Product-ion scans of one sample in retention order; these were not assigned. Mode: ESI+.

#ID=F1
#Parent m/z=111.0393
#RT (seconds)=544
mass RelativeIntensity
88.0047 100
97.0099 56
78.9993 5
100.0135 3
106.0150 3
$$$$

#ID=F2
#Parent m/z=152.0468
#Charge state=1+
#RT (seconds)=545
mass RelativeIntensity
111.0204 100
88.0046 87
97.0099 31
115.9642 29
133.9746 13
78.9993 8
138.9800 7
100.0145 7
116.9723 4
120.0255 4
139.9881 2
110.0715 2
69.9940 2
124.0870 1
98.9616 1
$$$$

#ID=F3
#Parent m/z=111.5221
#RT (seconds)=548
mass RelativeIntensity
88.0047 100
89.0023 71
97.0099 55
98.0076 33
78.9994 5
100.0139 4
57.9356 4
79.9972 3
70.0656 2
106.0149 1
84.9462 1
107.0127 1
$$$$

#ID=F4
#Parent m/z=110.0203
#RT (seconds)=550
mass RelativeIntensity
87.0044 100
77.9993 15
96.0096 14
110.0202 9
69.0452 6
72.9375 5
98.0137 3
99.0137 3
74.9982 1
90.9481 1
68.0500 1
$$$$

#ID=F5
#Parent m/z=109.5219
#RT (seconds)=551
mass RelativeIntensity
87.0044 100
77.9993 15
96.0095 11
69.0453 8
98.0137 7
72.9376 5
68.0500 4
86.0068 4
74.9982 3
93.0448 2
90.9479 1
83.0607 1
$$$$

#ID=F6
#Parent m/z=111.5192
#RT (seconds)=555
mass RelativeIntensity
88.0047 100
89.0024 63
97.0099 48
98.0076 38
78.9995 3
100.0140 3
70.0658 3
75.0617 2
82.0910 2
106.0152 2
$$$$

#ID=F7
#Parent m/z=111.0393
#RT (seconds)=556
mass RelativeIntensity
88.0047 100
97.0099 55
78.9993 6
106.0150 3
98.9617 1
$$$$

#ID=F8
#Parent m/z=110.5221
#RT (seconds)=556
mass RelativeIntensity
88.0046 100
97.0099 53
87.0045 14
78.9992 5
106.0150 4
96.0098 2
69.0453 1
77.9993 1
98.9617 1
$$$$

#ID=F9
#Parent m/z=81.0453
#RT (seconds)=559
mass RelativeIntensity
54.0346 100
81.0452 74
79.0548 8
53.9980 2
53.0393 1
$$$$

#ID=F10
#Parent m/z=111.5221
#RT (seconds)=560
mass RelativeIntensity
88.0047 100
89.0023 65
97.0099 61
98.0075 37
70.0657 5
100.0138 4
78.9995 3
79.9972 3
57.9356 2
98.9613 2
106.0152 1
84.9462 1
100.9570 1
$$$$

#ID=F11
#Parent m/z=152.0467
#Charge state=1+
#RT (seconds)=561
mass RelativeIntensity
111.0204 100
88.0046 80
115.9642 28
97.0098 27
133.9746 12
78.9993 7
138.9799 7
100.0144 6
116.9723 4
139.9878 2
120.0256 2
110.0715 2
69.9939 2
124.0871 1
98.9615 1
$$$$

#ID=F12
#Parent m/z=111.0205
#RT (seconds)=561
mass RelativeIntensity
88.0047 100
97.0099 48
111.0205 11
78.9991 6
100.0143 2
106.0150 1
57.9354 1
$$$$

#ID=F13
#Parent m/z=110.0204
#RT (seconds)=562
mass RelativeIntensity
87.0045 100
96.0096 14
77.9993 12
110.0201 10
69.0453 9
72.9377 4
68.0501 4
90.9481 3
99.0137 3
83.0610 1
98.0139 1
93.0450 1
$$$$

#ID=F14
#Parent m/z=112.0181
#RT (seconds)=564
mass RelativeIntensity
89.0023 100
98.0076 63
112.0182 12
70.0658 6
88.0047 6
100.0140 5
70.0212 5
101.0117 5
79.9971 4
97.0098 4
107.0128 4
71.0609 1
70.0255 1
85.0766 1
$$$$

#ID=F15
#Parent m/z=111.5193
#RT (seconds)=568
mass RelativeIntensity
88.0047 100
89.0024 53
97.0099 51
98.0076 38
70.0657 8
107.0127 3
78.9993 3
100.0142 2
98.9617 2
59.9712 2
$$$$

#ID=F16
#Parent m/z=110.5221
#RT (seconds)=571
mass RelativeIntensity
88.0047 100
97.0099 54
87.0045 19
96.0096 4
78.9994 3
106.0151 3
69.0453 3
77.9993 1
57.9354 1
98.9613 1
$$$$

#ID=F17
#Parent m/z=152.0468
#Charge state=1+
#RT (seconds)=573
mass RelativeIntensity
111.0204 100
88.0046 76
97.0099 29
115.9642 26
133.9746 12
100.0144 7
138.9800 7
78.9993 7
110.0715 4
116.9723 4
120.0255 3
139.9882 2
69.9939 2
124.0869 2
95.0607 1
98.9615 1
$$$$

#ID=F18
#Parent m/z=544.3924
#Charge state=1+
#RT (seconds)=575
mass RelativeIntensity
499.3333 100
443.2699 74
387.2078 52
275.0822 49
331.1451 45
57.0706 33
124.9589 3
226.2127 3
$$$$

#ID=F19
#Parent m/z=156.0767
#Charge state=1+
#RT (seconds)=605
mass RelativeIntensity
110.0714 100
58.0658 88
69.0453 81
98.0478 73
156.0805 57
139.0742 55
98.0967 49
70.0658 25
114.0661 22
112.0871 19
72.0813 18
111.0919 18
139.1225 18
97.0764 18
113.1071 15
56.0501 14
55.0549 13
59.0610 13
69.0704 11
114.1024 11
84.0812 9
71.0608 9
$$$$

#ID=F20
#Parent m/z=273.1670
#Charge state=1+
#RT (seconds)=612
mass RelativeIntensity
273.1665 100
255.2503 1
57.0706 1
256.0746 1
$$$$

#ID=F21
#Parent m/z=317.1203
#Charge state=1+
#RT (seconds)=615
mass RelativeIntensity
317.1203 100
80.9481 18
90.9768 3
281.2454 2
155.1176 2
92.1037 2
75.0049 2
$$$$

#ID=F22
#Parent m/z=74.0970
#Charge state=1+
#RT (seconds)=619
mass RelativeIntensity
74.0970 100
56.0502 10
57.0706 3
57.0342 1
$$$$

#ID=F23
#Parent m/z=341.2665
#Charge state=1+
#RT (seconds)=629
mass RelativeIntensity
341.2656 100
296.2944 10
89.0602 2
208.0831 2
133.0859 2
224.7815 2
171.0388 2
$$$$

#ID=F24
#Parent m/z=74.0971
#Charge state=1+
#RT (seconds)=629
mass RelativeIntensity
74.0970 100
56.0502 10
57.0706 3
57.0342 1
$$$$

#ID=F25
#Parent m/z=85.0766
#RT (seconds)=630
mass RelativeIntensity
85.0765 100
68.0501 26
58.0659 16
57.0454 6
56.0502 2
$$$$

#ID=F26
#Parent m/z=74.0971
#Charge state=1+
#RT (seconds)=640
mass RelativeIntensity
74.0970 100
56.0502 11
57.0706 3
57.0342 1
$$$$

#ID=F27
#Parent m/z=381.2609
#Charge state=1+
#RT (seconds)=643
mass RelativeIntensity
381.2609 100
171.0627 21
70.0781 10
173.0786 2
250.8627 2
151.0471 1
157.9874 1
238.9543 1
246.3084 1
55.9988 1
106.0651 1
65.9387 1
$$$$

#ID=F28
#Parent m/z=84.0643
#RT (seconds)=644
mass RelativeIntensity
84.0643 100
57.0536 98
56.0502 65
67.0297 6
67.0549 5
$$$$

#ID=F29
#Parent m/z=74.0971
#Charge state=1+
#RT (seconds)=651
mass RelativeIntensity
74.0970 100
56.0502 11
57.0706 3
57.0343 1
57.0455 1
$$$$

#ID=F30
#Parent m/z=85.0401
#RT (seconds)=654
mass RelativeIntensity
85.0401 100
68.0501 73
58.0658 56
57.0454 9
56.0502 7
$$$$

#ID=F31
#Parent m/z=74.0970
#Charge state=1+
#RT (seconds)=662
mass RelativeIntensity
74.0970 100
56.0502 11
57.0706 3
57.0342 1
$$$$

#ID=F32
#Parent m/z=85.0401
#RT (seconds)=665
mass RelativeIntensity
85.0401 100
68.0501 64
58.0658 48
57.0454 6
56.0502 2
$$$$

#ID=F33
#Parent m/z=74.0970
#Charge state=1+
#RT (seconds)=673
mass RelativeIntensity
74.0970 100
56.0502 13
57.0706 3
57.0343 1
57.0454 1
$$$$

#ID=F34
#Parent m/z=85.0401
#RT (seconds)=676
mass RelativeIntensity
85.0401 100
68.0501 56
58.0659 49
57.0455 7
56.0501 4
$$$$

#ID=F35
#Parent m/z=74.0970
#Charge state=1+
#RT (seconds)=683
mass RelativeIntensity
74.0970 100
56.0502 10
57.0706 2
57.0343 1
$$$$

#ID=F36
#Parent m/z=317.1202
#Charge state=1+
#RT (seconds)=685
mass RelativeIntensity
317.1206 100
80.9483 3
155.0701 2
174.9566 2
73.0290 2
209.2039 2
166.0323 2
110.0595 2
182.1622 2
135.1277 2
$$$$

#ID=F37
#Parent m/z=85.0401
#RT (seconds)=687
mass RelativeIntensity
85.0401 100
68.0501 70
58.0658 57
56.0502 5
57.0454 5
$$$$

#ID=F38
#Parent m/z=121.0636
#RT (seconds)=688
mass RelativeIntensity
81.0452 100
121.0636 72
106.0403 4
80.0500 3
94.0656 3
80.0374 3
93.0700 2
93.0451 1
54.0345 1
53.0393 1
94.0531 1
68.0501 1
94.0483 1
$$$$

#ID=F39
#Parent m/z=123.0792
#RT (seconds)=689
mass RelativeIntensity
82.0530 100
123.0790 15
95.0496 8
81.0453 4
80.0501 2
96.0812 2
96.0640 2
54.0345 2
96.0560 2
$$$$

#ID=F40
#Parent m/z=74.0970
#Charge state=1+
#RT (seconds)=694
mass RelativeIntensity
74.0969 100
56.0502 12
57.0706 2
57.0342 1
$$$$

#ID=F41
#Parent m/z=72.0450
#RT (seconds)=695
mass RelativeIntensity
72.0450 100
55.0550 79
57.0580 33
55.0186 32
54.0346 8
56.0503 6
70.0657 4
53.0393 2
$$$$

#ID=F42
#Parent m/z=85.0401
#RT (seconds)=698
mass RelativeIntensity
85.0401 100
68.0501 82
58.0658 58
56.0501 6
57.0455 5
$$$$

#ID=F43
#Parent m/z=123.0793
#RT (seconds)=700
mass RelativeIntensity
82.0530 100
123.0791 18
95.0494 8
81.0452 4
80.0501 2
54.0346 2
81.0701 1
$$$$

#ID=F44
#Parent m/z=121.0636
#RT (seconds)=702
mass RelativeIntensity
81.0452 100
121.0637 72
94.0655 4
106.0403 3
80.0374 3
80.0500 3
93.0450 2
54.0345 2
94.0529 1
93.0702 1
103.0950 1
95.0607 1
79.0296 1
106.0527 1
$$$$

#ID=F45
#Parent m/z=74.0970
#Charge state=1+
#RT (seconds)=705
mass RelativeIntensity
74.0970 100
56.0502 12
57.0706 2
57.0342 1
$$$$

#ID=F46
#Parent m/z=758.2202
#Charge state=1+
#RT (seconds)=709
mass RelativeIntensity
299.0612 100
91.0578 91
73.0474 53
167.0554 48
225.0423 34
359.0284 31
149.0448 27
59.0499 26
114.0735 23
429.0887 23
239.0947 22
344.9764 21
355.0686 20
415.0350 18
503.1070 17
281.0501 16
283.0300 15
285.0099 9
266.9984 9
268.9785 8
221.0842 8
342.9979 6
$$$$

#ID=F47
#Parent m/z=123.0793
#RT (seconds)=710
mass RelativeIntensity
82.0530 100
123.0790 14
95.0494 7
81.0452 4
54.0346 2
95.0607 2
81.0703 1
96.0563 1
106.0652 1
80.0499 1
$$$$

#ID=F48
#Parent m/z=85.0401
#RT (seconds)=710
mass RelativeIntensity
85.0401 100
68.0501 85
58.0659 68
56.0502 3
57.0454 3
$$$$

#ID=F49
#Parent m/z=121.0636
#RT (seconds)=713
mass RelativeIntensity
81.0452 100
121.0637 73
106.0403 4
94.0654 3
80.0375 3
80.0499 2
93.0452 2
93.0701 2
54.0345 1
95.0607 1
94.0532 1
53.0393 1
52.0189 1
80.0329 1
$$$$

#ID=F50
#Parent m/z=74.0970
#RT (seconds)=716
mass RelativeIntensity
74.0969 100
56.0502 12
57.0706 2
57.0342 1
$$$$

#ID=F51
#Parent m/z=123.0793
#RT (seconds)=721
mass RelativeIntensity
82.0530 100
95.0495 9
81.0453 4
80.0500 3
54.0345 2
81.0707 2
95.0605 1
96.0448 1
96.0636 1
106.0652 1
$$$$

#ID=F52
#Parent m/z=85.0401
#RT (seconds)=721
mass RelativeIntensity
85.0401 100
68.0501 67
58.0658 51
56.0502 6
57.0455 5
$$$$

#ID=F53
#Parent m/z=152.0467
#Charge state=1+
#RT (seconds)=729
mass RelativeIntensity
88.0046 100
111.0203 86
115.9642 32
97.0099 26
133.9746 15
78.9993 9
100.0144 8
138.9799 8
116.9723 5
69.9938 2
139.9881 2
98.9615 1
120.0255 1
91.0094 1
$$$$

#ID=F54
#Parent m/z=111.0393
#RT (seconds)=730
mass RelativeIntensity
88.0046 100
97.0099 56
87.0045 5
78.9995 5
98.9616 1
57.9357 1
99.0140 1
$$$$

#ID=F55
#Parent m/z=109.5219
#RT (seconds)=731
mass RelativeIntensity
87.0044 100
77.9993 14
96.0096 11
72.9376 5
86.0068 3
90.9480 1
98.0140 1
$$$$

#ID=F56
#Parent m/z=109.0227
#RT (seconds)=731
mass RelativeIntensity
86.0068 100
98.0139 23
77.0015 15
95.0119 11
74.9982 8
71.9407 6
109.0223 6
89.0085 4
65.9929 3
70.9423 3
88.9527 2
67.0547 2
97.0152 1
84.0034 1
$$$$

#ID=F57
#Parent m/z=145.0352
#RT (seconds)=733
mass RelativeIntensity
121.9663 100
122.0193 53
62.9297 38
103.9559 16
145.0351 8
97.0079 5
140.0298 4
78.9976 4
60.9872 3
104.0089 2
80.9399 2
131.9620 1
$$$$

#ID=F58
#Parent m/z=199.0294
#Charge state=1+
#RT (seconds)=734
mass RelativeIntensity
125.0026 100
106.9922 69
158.0027 64
97.0079 38
176.0133 26
78.9975 19
148.0184 14
130.0079 14
74.0970 7
120.0236 5
199.0291 3
100.0761 2
55.0550 2
69.0704 2
60.9869 2
83.0860 1
102.0133 1
57.0706 1
129.9791 1
$$$$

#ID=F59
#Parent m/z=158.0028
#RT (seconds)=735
mass RelativeIntensity
125.0026 100
106.9922 72
97.0079 65
78.9975 33
130.0079 18
148.0184 16
120.0237 9
158.0029 5
102.0917 4
60.9870 3
102.0132 3
74.9381 2
115.9641 2
63.0028 1
57.0706 1
112.1119 1
$$$$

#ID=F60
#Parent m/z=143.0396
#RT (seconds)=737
mass RelativeIntensity
120.0237 100
138.0341 47
97.0079 31
118.9675 17
143.0400 16
78.9975 15
102.0133 11
60.9871 8
114.9652 4
72.9375 3
73.9381 3
97.0650 3
119.9686 3
56.9430 3
100.9573 3
55.0549 3
113.9639 2
59.9309 2
57.9434 2
60.9583 2
101.9498 2
132.9757 1
$$$$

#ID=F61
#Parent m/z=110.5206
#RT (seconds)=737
mass RelativeIntensity
87.0044 100
88.0046 34
97.0098 17
77.9992 14
96.0096 10
72.9377 6
99.0140 4
90.9480 3
108.9582 1
78.9994 1
55.9351 1
$$$$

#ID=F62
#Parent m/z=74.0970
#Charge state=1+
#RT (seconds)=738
mass RelativeIntensity
74.0970 100
56.0502 17
57.0706 7
57.0342 2
$$$$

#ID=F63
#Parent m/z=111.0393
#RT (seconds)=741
mass RelativeIntensity
88.0046 100
97.0098 57
87.0044 18
99.0137 5
78.9994 4
106.0151 3
77.9992 3
96.0097 2
72.9377 1
98.9619 1
57.9355 1
100.0142 1
56.9655 1
$$$$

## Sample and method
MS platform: Q Exactive
Run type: blank
Method: polar C18, positive mode, Q Exactive
Dataset: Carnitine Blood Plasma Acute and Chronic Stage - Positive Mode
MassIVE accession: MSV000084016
